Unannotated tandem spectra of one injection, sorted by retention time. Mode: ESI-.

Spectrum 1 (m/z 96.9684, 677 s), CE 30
{78.9578, 999}
{96.9682, 130}

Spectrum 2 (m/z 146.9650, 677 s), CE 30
{61.9871, 999}
{102.9481, 53}

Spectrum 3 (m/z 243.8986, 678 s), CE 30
{61.9870, 999}
{103.9191, 106}
{105.9234, 37}
{149.9121, 56}
{151.9155, 65}
{197.9062, 473}
{213.9158, 33}
{215.9202, 123}
{243.8993, 437}

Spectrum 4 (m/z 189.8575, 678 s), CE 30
{61.9870, 138}
{143.8642, 999}
{161.8750, 481}
{189.8575, 134}

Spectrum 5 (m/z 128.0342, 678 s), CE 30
{58.2624, 23}
{60.0762, 18}
{60.8298, 20}
{64.1115, 19}
{82.0287, 23}
{106.3645, 19}
{128.0343, 999}

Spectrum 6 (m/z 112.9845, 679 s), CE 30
{53.5300, 766}
{68.9944, 999}
{73.8448, 916}
{105.9045, 771}
{106.6052, 906}

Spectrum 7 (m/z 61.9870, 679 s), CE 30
{61.9870, 999}

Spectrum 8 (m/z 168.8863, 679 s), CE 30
{61.9870, 88}
{122.8931, 999}

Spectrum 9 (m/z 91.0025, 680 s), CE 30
{73.7689, 999}

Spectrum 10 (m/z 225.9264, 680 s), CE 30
{61.9871, 999}
{225.9265, 649}

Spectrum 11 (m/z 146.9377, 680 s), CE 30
{61.9871, 999}
{102.9478, 34}

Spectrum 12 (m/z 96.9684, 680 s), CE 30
{78.9578, 999}
{96.9682, 160}

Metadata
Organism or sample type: Arabidopsis thaliana
Instrument: Thermo Q Exactive HF hybrid Orbitrap
Method: HILIC amide, negative mode
Material: plant tissue
Title: Arabidopsis Nit1 knockout metabolomics
